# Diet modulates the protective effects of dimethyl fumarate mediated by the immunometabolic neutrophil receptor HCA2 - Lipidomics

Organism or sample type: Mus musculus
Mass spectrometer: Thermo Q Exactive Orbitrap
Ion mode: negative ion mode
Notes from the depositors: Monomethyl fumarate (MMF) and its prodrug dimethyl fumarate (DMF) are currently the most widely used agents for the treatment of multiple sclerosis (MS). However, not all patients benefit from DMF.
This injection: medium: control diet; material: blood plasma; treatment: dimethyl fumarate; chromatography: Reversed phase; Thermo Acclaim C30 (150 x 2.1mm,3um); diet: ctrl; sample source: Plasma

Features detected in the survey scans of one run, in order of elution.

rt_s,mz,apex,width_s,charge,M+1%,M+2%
657,1747.1908,2.0e5,14,-,-,-
657,938.6026,1.6e5,14,-,-,-
657,896.6033,1.6e5,14,-,-,-
657,876.5741,1.3e5,25,-,-,-
660,2560.7314,2.5e5,18,1,121,-
660,2567.7616,2.2e5,17,-,-,-
660,1560.1264,2.1e5,24,-,-,-
660,1153.5856,1.8e5,14,-,-,-
660,2533.7336,1.4e5,14,-,-,-
660,2588.7396,1.2e5,17,-,-,-
660,325.1839,8.1e4,21,-,-,-
663,913.5824,6.8e5,12,-,-,-
663,948.5956,6.1e5,13,-,-,-
663,840.6104,2.9e5,16,-,-,-
663,2585.7504,2.6e5,13,1,93,-
666,793.6205,5.7e5,12,-,-,-
666,2453.7789,3.6e5,9,-,-,-
666,1534.1184,2.4e5,9,-,-,-
666,1659.1649,2.4e5,29,-,-,-
669,774.5454,6.7e5,22,1,48,-
669,2430.7845,5.6e5,10,-,-,-
669,2392.7424,3.2e5,13,1,101,-
669,792.5793,3.1e5,12,-,-,-
669,699.4958,2.6e5,16,-,-,-
669,2375.7483,2.6e5,16,-,-,-
669,2484.7571,1.9e5,13,1,80,74
669,762.5428,1.8e5,19,-,-,-
669,2459.7447,1.5e5,25,-,-,-
672,266.9806,7.0e5,13,-,-,-
672,847.5826,6.6e5,26,-,-,-
672,267.0920,5.9e5,13,-,-,-
672,266.8691,5.0e5,13,3,55,-
672,1660.2067,3.6e5,16,1,85,-
672,873.6089,3.4e5,13,-,-,-
672,872.6044,3.1e5,16,-,-,-
672,279.2326,2.9e5,13,-,-,-
672,404.0472,2.6e5,13,-,-,-
672,404.2982,2.5e5,13,-,-,-
672,2416.7749,2.4e5,13,-,-,-
672,538.5206,2.3e5,10,-,-,-
672,1130.5969,2.3e5,19,-,-,-
672,860.6038,2.3e5,13,-,-,-
672,1699.1867,2.2e5,23,-,-,-
672,2418.7592,2.1e5,16,1,137,-
672,266.9722,1.6e5,10,-,-,-
672,778.6127,1.5e5,13,-,-,-
672,266.8606,1.4e5,10,-,-,-
672,267.3142,1.3e5,10,-,-,-
672,274.6455,1.3e5,16,-,-,-
672,283.2640,1.2e5,25,-,-,-
672,2378.7590,1.2e5,16,-,-,-
674,830.4648,6.4e5,16,-,-,-
674,1606.1551,5.8e5,16,1,77,75
674,584.5253,5.3e5,10,-,-,-
674,960.5492,2.7e5,26,-,-,-
674,1528.1298,2.5e5,25,-,-,-
674,832.2357,2.0e5,19,-,-,-
674,914.5510,1.9e5,29,-,-,-
674,274.5341,1.2e5,16,-,-,-
674,274.4225,9.4e4,16,3,66,-
676,912.5923,5.8e5,32,1,53,-
676,581.5270,4.2e5,10,-,-,-
676,1633.1813,3.4e5,19,1,95,-
676,1648.1974,2.9e5,11,-,-,-
676,1746.1463,2.1e5,19,1,85,-
679,736.5277,7.2e5,11,1,48,-
679,2537.7356,6.7e5,23,1,168,-
679,758.5370,3.3e5,14,-,-,-
679,848.5875,3.2e5,29,-,-,-
679,828.5770,2.1e5,51,-,-,-
682,2474.6908,5.9e5,12,1,72,47
682,1534.0855,4.2e5,12,-,-,-
682,1578.1469,3.2e5,16,1,62,-
682,850.5626,3.0e5,19,-,-,-
682,1675.1487,2.3e5,26,1,61,-
682,1392.9329,2.2e5,12,-,-,-
682,1701.1617,1.5e5,29,-,-,-
682,703.5492,8.5e4,23,-,-,-
685,1688.0952,7.9e5,12,1,114,52
685,1820.1464,7.4e5,23,1,110,56
685,1756.0836,3.6e5,17,1,110,57
685,2542.6824,3.2e5,12,-,-,-
685,827.5639,2.5e5,29,-,-,-
685,2605.7269,2.1e5,19,1,184,-
685,1776.1601,1.9e5,23,1,101,-
685,1646.1322,1.5e5,13,-,-,-
685,1770.1511,1.3e5,13,-,-,-
685,2562.7434,1.2e5,12,-,-,-
689,1888.1327,4.1e5,17,1,100,60
689,970.5040,3.7e5,13,-,-,-
689,1594.1441,3.0e5,10,1,80,-
689,888.5493,2.6e5,20,-,-,-
689,980.5857,2.3e5,23,1,47,-
689,931.5513,2.0e5,13,-,-,-
689,1825.0818,1.7e5,13,-,-,-
689,860.5389,1.5e5,13,-,-,-
689,2673.7017,1.5e5,13,1,117,104
689,1742.1276,1.1e5,17,1,98,-
689,1028.5383,1.1e5,13,-,-,-
689,1480.8863,1.1e5,13,-,-,-
689,972.5145,9.8e4,13,-,-,-
689,1837.1313,9.1e4,20,1,100,-
689,798.6088,8.9e4,17,-,-,-
689,1010.5959,7.9e4,13,-,-,-
692,876.5385,6.5e5,13,1,52,-
692,1170.5315,5.6e5,17,1,54,18
692,990.5711,3.1e5,17,1,50,-
692,1956.1231,2.6e5,17,1,107,45
692,956.5401,2.4e5,17,-,-,-
692,1024.5273,1.7e5,17,1,68,61
692,1048.5703,1.7e5,20,1,61,-
692,1663.1361,1.6e5,13,-,-,-
692,872.5634,1.4e5,27,-,-,-
692,1116.5614,1.4e5,17,-,-,-
692,2024.1044,1.4e5,13,1,128,-
692,983.5579,1.4e5,36,-,-,-
692,1051.5454,1.3e5,43,1,57,-
692,890.5526,1.3e5,13,-,-,-
692,958.5406,9.6e4,13,-,-,-
692,1096.5245,9.5e4,13,-,-,-
692,1184.5483,9.5e4,13,-,-,-
692,1126.5460,9.0e4,13,-,-,-
692,1913.1340,8.8e4,13,-,-,-
692,940.5557,8.0e4,30,-,-,-
695,1238.5173,3.2e5,17,1,54,-
695,1306.5045,1.8e5,13,-,-,-
695,960.5975,1.6e5,13,-,-,-
695,1618.9445,1.5e5,13,1,74,-
695,1058.5587,1.5e5,16,1,66,-
695,729.5940,1.3e5,13,-,-,-
695,1119.5324,1.0e5,40,-,-,-
699,762.5677,7.4e5,20,1,51,-
699,792.5810,7.4e5,17,1,52,-
699,789.6154,5.5e5,16,1,45,-
699,879.6622,3.3e5,13,-,-,-
699,1664.1117,2.6e5,13,-,-,-
699,908.5982,2.5e5,17,1,58,-
699,780.5931,2.3e5,13,1,39,-
699,702.5459,1.6e5,20,-,-,-
699,976.5890,1.5e5,13,-,-,-
699,732.5574,1.3e5,13,-,-,-
702,818.5362,7.7e5,17,1,54,-
702,906.6252,7.0e5,17,1,54,-
702,1014.4917,4.6e5,13,-,-,-
702,1528.1347,4.1e5,13,1,93,-
702,886.5217,3.6e5,13,-,-,-
702,1596.1246,3.4e5,13,1,94,-
702,890.6287,2.3e5,17,1,63,-
702,850.6448,1.0e5,23,-,-,-
702,1002.6031,9.5e4,16,-,-,-
705,1554.1505,5.0e5,13,1,98,-
705,1622.1347,4.4e5,13,1,91,44
705,1016.5851,4.4e5,20,1,59,-
705,886.5834,3.4e5,20,1,44,-
705,762.5117,3.3e5,13,-,-,-
705,1690.1186,2.8e5,13,1,97,-
705,1759.1079,1.9e5,17,-,-,-
705,1084.5725,1.9e5,20,1,61,-
705,1666.2090,1.7e5,17,1,107,-
705,934.6165,1.5e5,16,-,-,-
705,1734.1934,1.3e5,13,1,100,-
705,1564.1632,1.3e5,13,-,-,-
705,728.5621,1.1e5,23,-,-,-
705,1647.1361,1.1e5,29,-,-,-
705,1914.1498,1.1e5,40,1,100,60
705,1827.0944,1.0e5,20,-,-,-
705,1802.1821,6.9e4,20,1,129,-
705,609.3419,6.4e4,42,-,-,-
705,1652.2138,6.4e4,17,-,-,-
709,1736.2043,7.7e5,17,1,101,59
709,800.5618,5.5e5,17,1,61,-
709,913.5826,5.4e5,13,-,-,-
709,1642.2028,4.9e5,13,1,89,54
709,758.5722,4.2e5,20,1,44,-
709,1693.2240,3.6e5,13,1,75,-
709,846.5806,3.6e5,17,-,-,-
709,856.6957,3.6e5,14,-,-,-
709,980.6763,3.5e5,13,1,64,-
709,1472.8843,3.2e5,17,1,72,-
709,871.6242,3.0e5,30,-,-,-
709,1710.1899,2.9e5,20,1,110,60
709,932.6025,2.7e5,20,1,53,-
709,900.6344,2.5e5,17,1,53,-
709,856.5410,2.3e5,20,-,-,-
709,1778.1785,2.3e5,20,1,95,66
709,1562.1511,2.1e5,13,-,-,-
709,1760.2133,2.0e5,14,-,-,-
709,726.5469,2.0e5,13,-,-,-
709,1846.1636,1.6e5,20,1,109,47
709,982.5550,1.5e5,27,-,-,-
709,873.6713,1.5e5,17,1,56,-
709,1006.5987,1.4e5,34,1,62,-
709,1762.2088,1.3e5,20,-,-,-
709,856.7200,1.2e5,17,-,-,-
709,954.5694,1.2e5,26,-,-,-
709,1897.1848,8.4e4,19,1,109,-
709,1068.5774,7.5e4,17,-,-,-
709,1054.5572,7.3e4,19,-,-,-
709,1863.1489,6.9e4,17,-,-,-
709,895.6252,6.3e4,30,-,-,-
